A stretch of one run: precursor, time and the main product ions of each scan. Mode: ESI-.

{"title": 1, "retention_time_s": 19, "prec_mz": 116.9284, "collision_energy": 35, "MZ": [116.9279, 112.6223, 107.2931, 99.9252, 95.5325, 95.2314, 72.5965, 70.3845, 60.5165, 59.0134, 52.1786], "abundance": [75, 22, 23, 100, 23, 24, 23, 23, 26, 85, 27]}

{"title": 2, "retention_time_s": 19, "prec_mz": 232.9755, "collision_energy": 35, "MZ": [187.1595, 165.9198, 161.0599, 154.9468, 85.0071, 73.8997, 59.0135, 57.9814], "abundance": [14, 11, 13, 32, 11, 12, 100, 11]}

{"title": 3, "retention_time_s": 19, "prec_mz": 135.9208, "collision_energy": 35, "MZ": [118.6550, 92.9466, 91.4455, 89.5018, 88.5978, 83.5487, 71.5010, 68.5300, 66.5977, 66.2189, 61.9879, 61.7077, 61.4563], "abundance": [21, 22, 24, 24, 22, 23, 20, 21, 21, 22, 100, 20, 23]}

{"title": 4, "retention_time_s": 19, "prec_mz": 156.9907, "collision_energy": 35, "MZ": [59.0135], "abundance": [100]}

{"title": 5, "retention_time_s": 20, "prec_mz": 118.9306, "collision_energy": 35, "MZ": [59.0135], "abundance": [100]}

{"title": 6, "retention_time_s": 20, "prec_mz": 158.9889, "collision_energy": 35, "MZ": [132.1411, 67.0181, 65.9349, 61.0176, 60.0168, 59.0135, 54.0343], "abundance": [2, 1, 2, 5, 3, 100, 1]}

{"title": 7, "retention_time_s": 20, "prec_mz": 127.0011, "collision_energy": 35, "MZ": [112.2357, 112.0567, 111.5344, 91.9723, 65.5172, 60.4299, 59.0135], "abundance": [10, 9, 11, 9, 10, 9, 100]}

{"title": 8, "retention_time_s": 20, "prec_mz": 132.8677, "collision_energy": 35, "MZ": [132.8672, 130.2824, 120.6769, 111.9315, 90.7515, 79.3676, 68.2535, 67.1476, 66.3675, 64.7395, 64.7374, 59.0135], "abundance": [70, 18, 18, 21, 16, 18, 18, 15, 19, 18, 17, 100]}

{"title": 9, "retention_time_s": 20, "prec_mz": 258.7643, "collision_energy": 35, "MZ": [207.8650, 201.7771, 138.8510, 110.8987, 108.9016], "abundance": [12, 10, 12, 79, 100]}

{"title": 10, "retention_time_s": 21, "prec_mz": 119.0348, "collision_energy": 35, "MZ": [59.0135], "abundance": [100]}

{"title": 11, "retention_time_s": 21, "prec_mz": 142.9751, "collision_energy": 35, "MZ": [139.5997, 119.2706, 99.4781, 68.6164, 66.6615, 59.9572, 59.0135, 57.4276, 53.1938, 50.8932], "abundance": [1, 1, 1, 1, 1, 1, 100, 1, 1, 1]}

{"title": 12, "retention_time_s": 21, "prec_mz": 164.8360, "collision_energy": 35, "MZ": [164.8358, 122.6000, 118.7316, 109.5973, 109.1842, 104.4542, 85.2234, 70.7964, 57.1700, 53.3982, 52.6701, 51.0897], "abundance": [100, 36, 33, 26, 29, 27, 35, 38, 27, 34, 30, 34]}

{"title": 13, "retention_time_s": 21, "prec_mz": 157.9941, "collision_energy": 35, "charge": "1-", "MZ": [135.9475, 104.0965, 60.0169, 59.0135, 53.9303], "abundance": [2, 1, 29, 100, 2]}

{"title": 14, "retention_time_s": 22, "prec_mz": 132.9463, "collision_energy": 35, "MZ": [119.0695, 94.9974, 66.0799, 60.0141, 59.0136], "abundance": [19, 20, 19, 18, 100]}

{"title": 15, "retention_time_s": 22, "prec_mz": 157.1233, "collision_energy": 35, "MZ": [59.0135], "abundance": [100]}

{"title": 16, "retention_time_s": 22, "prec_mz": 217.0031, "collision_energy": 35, "MZ": [174.9918, 124.9912, 87.0227, 59.0135], "abundance": [24, 11, 11, 100]}

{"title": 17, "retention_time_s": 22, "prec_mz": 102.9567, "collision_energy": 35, "MZ": [101.1679, 92.0017, 90.2140, 88.4720, 82.5253, 76.6020, 75.5115, 71.8701, 68.0153, 59.0133, 52.3684, 52.1325], "abundance": [49, 47, 54, 48, 52, 42, 57, 51, 48, 100, 45, 47]}

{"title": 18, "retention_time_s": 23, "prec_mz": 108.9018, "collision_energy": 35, "MZ": [108.9014, 77.0592, 73.2386, 66.8855, 58.4897], "abundance": [100, 60, 65, 63, 54]}

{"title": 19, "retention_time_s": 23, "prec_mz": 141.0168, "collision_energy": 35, "MZ": [59.0135], "abundance": [100]}

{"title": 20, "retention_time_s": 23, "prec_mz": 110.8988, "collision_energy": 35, "MZ": [108.2454, 107.4586, 89.6370, 87.0552, 74.5330], "abundance": [84, 83, 100, 83, 85]}

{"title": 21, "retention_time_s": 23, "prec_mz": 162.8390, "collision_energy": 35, "MZ": [162.8388, 145.1790, 73.9500, 63.0656, 61.9879], "abundance": [100, 9, 10, 11, 21]}

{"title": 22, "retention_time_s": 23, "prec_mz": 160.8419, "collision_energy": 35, "MZ": [160.8414, 98.9413, 97.1126, 93.8673], "abundance": [100, 12, 12, 11]}

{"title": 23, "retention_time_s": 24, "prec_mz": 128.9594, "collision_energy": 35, "MZ": [84.9600, 69.2220, 56.1318, 54.1080, 50.8470, 50.4364, 50.0551], "abundance": [84, 84, 75, 84, 87, 100, 93]}

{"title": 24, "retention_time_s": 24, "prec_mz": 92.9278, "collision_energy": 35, "MZ": [77.9672, 65.0141, 59.0134, 51.0369], "abundance": [40, 100, 78, 41]}

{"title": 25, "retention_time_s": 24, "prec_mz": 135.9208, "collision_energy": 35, "MZ": [128.3427, 122.3998, 94.2014, 74.7417, 69.2764, 69.2333, 64.7229, 62.5531, 61.9881, 58.8486, 53.6132, 52.2976, 51.2352], "abundance": [21, 23, 22, 22, 21, 24, 20, 20, 100, 23, 20, 23, 19]}

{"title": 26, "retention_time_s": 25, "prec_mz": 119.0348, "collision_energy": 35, "MZ": [59.0135], "abundance": [100]}

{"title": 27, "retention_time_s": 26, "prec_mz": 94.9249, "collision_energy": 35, "MZ": [76.9696, 70.9684, 67.0267, 64.9937], "abundance": [100, 96, 90, 96]}

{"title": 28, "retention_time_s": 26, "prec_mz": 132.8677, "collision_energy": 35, "MZ": [132.8675, 62.9844, 62.9491, 59.0134], "abundance": [74, 30, 25, 100]}

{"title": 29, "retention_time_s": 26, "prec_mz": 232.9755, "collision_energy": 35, "MZ": [154.9467, 149.8373, 135.0714, 117.1021, 77.0865, 59.0136], "abundance": [35, 14, 13, 13, 11, 100]}

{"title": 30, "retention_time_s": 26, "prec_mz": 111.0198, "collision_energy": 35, "MZ": [106.7312, 73.2854, 69.3035, 63.9071, 57.8973, 54.5591], "abundance": [89, 76, 76, 77, 100, 77]}

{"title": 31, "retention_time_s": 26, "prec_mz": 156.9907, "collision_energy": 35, "MZ": [59.0135], "abundance": [100]}

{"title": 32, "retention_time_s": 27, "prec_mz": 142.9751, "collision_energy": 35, "MZ": [80.9772, 60.0750, 60.0167, 59.0135], "abundance": [1, 1, 1, 100]}

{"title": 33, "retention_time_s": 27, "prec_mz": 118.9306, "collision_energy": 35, "MZ": [59.0135], "abundance": [100]}

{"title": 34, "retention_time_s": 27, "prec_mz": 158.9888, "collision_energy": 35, "MZ": [61.0176, 60.0167, 59.0135, 57.9622], "abundance": [7, 2, 100, 2]}

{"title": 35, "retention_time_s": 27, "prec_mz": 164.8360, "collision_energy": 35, "MZ": [164.8357, 121.0292, 110.1108, 62.9458], "abundance": [100, 50, 34, 30]}

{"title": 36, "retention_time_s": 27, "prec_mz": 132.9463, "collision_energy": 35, "MZ": [112.9779, 107.0441, 59.0134], "abundance": [25, 25, 100]}

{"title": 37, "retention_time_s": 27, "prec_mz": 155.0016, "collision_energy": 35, "MZ": [100.9351, 86.0697, 76.9696, 59.0135], "abundance": [1, 1, 2, 100]}

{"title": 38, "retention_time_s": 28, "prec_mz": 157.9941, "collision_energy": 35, "MZ": [63.9569, 60.0169, 59.0135, 57.9752, 54.9633], "abundance": [2, 26, 100, 2, 1]}

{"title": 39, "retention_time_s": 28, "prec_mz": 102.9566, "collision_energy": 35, "MZ": [93.0743, 83.0692, 79.9303, 59.0134, 58.0347], "abundance": [62, 50, 52, 100, 55]}

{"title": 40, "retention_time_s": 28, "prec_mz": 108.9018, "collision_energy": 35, "MZ": [105.8271, 69.5455, 65.5239, 64.7952, 62.4148, 55.3839, 55.0041], "abundance": [99, 82, 83, 100, 90, 80, 87]}

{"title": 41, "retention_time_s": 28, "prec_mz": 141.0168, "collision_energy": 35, "MZ": [93.1440, 59.0135], "abundance": [1, 100]}

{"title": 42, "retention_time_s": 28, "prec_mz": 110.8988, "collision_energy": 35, "MZ": [78.2755, 60.9755], "abundance": [85, 100]}

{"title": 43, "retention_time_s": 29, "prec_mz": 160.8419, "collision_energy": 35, "MZ": [160.8416, 115.8670, 108.8960, 105.0123, 100.9700, 100.0085, 60.0167, 59.0134], "abundance": [100, 12, 13, 12, 12, 12, 11, 18]}

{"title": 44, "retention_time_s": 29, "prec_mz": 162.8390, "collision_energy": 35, "MZ": [162.8387, 133.8065, 124.6648, 111.0967, 106.1787, 105.8096, 93.5085, 93.1427, 75.2862, 73.1207, 61.9879, 55.4971, 55.1791, 54.4369, 51.5972], "abundance": [100, 9, 9, 10, 11, 10, 9, 10, 10, 12, 22, 11, 12, 10, 10]}

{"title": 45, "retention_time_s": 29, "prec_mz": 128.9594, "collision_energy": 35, "MZ": [113.0064, 92.8183, 84.5422, 81.6043, 80.1724, 54.0397], "abundance": [97, 84, 91, 75, 76, 100]}

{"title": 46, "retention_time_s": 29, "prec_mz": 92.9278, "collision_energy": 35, "MZ": [91.1197, 65.0141, 59.0135, 53.0480], "abundance": [50, 100, 52, 45]}

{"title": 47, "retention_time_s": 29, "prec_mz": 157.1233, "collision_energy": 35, "MZ": [59.0135], "abundance": [100]}

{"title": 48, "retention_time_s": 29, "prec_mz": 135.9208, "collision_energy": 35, "MZ": [120.0455, 106.9295, 71.0621, 61.9880, 57.9602], "abundance": [19, 17, 16, 100, 17]}

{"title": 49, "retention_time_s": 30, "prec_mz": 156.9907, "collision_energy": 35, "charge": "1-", "MZ": [59.0135], "abundance": [100]}

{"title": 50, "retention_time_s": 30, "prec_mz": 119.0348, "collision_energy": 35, "MZ": [59.0135], "abundance": [100]}

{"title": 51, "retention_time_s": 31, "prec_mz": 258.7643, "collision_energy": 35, "MZ": [250.7452, 199.1700, 151.0441, 142.1622, 124.9849, 110.8987, 108.9016, 88.9177, 59.0597], "abundance": [11, 15, 10, 10, 11, 84, 100, 11, 11]}

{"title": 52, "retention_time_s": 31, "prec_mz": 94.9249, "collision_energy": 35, "MZ": [76.9695, 76.2169, 63.8195, 55.5715, 53.2877], "abundance": [100, 74, 69, 58, 56]}

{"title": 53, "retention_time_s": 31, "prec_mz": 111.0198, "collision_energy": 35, "MZ": [111.0194, 90.9066, 64.4166, 57.5145], "abundance": [100, 44, 46, 47]}

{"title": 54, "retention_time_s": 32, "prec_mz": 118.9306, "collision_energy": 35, "MZ": [59.0135], "abundance": [100]}

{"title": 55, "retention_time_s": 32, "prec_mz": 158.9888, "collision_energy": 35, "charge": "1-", "MZ": [108.9489, 96.0320, 61.0178, 60.0167, 59.0135, 52.0620], "abundance": [1, 1, 6, 4, 100, 1]}

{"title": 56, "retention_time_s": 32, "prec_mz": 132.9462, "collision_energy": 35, "MZ": [111.9913, 75.8936, 59.0135], "abundance": [19, 23, 100]}

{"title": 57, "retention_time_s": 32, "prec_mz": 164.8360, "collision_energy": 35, "MZ": [164.8357, 157.4033, 147.7766, 143.6227, 121.3881, 116.6572, 114.9022, 81.6501, 63.7924, 52.7537], "abundance": [100, 61, 59, 53, 56, 55, 49, 66, 53, 50]}

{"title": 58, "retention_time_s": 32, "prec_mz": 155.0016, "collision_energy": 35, "MZ": [96.1107, 87.9948, 76.9697, 59.0135], "abundance": [1, 1, 2, 100]}

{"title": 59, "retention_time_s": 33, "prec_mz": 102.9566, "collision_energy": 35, "MZ": [96.8206, 84.9082, 66.1051, 60.2927, 59.0134, 58.6096, 56.7703], "abundance": [64, 57, 48, 52, 100, 56, 55]}

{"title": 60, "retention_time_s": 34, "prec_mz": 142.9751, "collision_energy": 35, "MZ": [126.9308, 123.0453, 87.1201, 64.9597, 60.0168, 59.0135], "abundance": [1, 1, 1, 1, 2, 100]}

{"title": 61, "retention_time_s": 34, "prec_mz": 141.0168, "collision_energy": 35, "MZ": [62.9149, 59.0135], "abundance": [1, 100]}

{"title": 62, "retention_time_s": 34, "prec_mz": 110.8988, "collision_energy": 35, "MZ": [89.0854, 86.9926, 84.7992, 65.4915, 60.1583, 57.6578, 55.2344, 52.9495], "abundance": [81, 93, 89, 100, 84, 98, 76, 85]}

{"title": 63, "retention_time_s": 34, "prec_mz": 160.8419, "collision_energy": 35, "MZ": [160.8415, 149.8634, 116.1413, 59.0134], "abundance": [100, 15, 17, 19]}

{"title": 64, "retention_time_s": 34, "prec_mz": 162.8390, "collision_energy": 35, "MZ": [162.8384, 130.0265, 102.8906, 79.9468, 71.1030, 61.9880, 58.0505], "abundance": [100, 17, 17, 22, 15, 43, 18]}

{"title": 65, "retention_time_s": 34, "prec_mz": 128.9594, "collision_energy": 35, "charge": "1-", "MZ": [95.9427, 65.2179, 61.6801, 57.9835, 51.9332], "abundance": [83, 84, 88, 100, 85]}

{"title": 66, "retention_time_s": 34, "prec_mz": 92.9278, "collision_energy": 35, "MZ": [79.9641, 73.0291, 65.0140, 60.9606, 59.0133, 54.0035], "abundance": [73, 86, 95, 73, 100, 68]}

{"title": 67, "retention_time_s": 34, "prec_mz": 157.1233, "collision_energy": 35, "MZ": [59.0135], "abundance": [100]}

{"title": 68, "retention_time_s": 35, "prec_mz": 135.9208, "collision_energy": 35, "MZ": [113.8700, 106.9568, 81.8816, 61.9880], "abundance": [19, 18, 20, 100]}

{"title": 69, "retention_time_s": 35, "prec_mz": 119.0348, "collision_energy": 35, "MZ": [59.0135], "abundance": [100]}

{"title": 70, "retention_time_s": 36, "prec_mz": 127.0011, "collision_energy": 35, "MZ": [84.0548, 59.0135, 58.9740, 54.9716], "abundance": [7, 100, 8, 7]}

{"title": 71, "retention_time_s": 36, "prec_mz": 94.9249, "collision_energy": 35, "MZ": [82.9467, 82.0815, 79.2258, 76.9695, 71.2073, 63.2527, 55.5982, 53.7720], "abundance": [42, 45, 51, 100, 51, 51, 48, 58]}

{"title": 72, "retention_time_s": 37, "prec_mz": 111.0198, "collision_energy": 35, "MZ": [96.1649, 95.8143, 93.0925, 92.5459, 84.1474, 74.9716, 72.3407, 61.1612, 60.5077, 58.2525, 52.4105], "abundance": [90, 97, 100, 87, 90, 89, 83, 99, 82, 77, 86]}

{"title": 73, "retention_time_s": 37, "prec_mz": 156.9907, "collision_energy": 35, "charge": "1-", "MZ": [59.0135], "abundance": [100]}

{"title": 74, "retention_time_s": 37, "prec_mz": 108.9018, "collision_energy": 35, "MZ": [93.9230, 77.2018, 63.2319, 62.3793, 53.9499], "abundance": [100, 93, 99, 93, 92]}

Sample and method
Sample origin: Vibrio cholerae
Acquired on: Thermo Fusion Orbitrap
Study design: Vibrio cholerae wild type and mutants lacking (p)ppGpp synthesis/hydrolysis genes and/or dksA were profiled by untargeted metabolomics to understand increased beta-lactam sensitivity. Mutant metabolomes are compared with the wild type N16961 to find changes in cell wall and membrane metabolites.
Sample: strain: N16961 background; material: bacterial cells; method: hilic neg; factor: mutanat; sample source: Bacterial origin
Project: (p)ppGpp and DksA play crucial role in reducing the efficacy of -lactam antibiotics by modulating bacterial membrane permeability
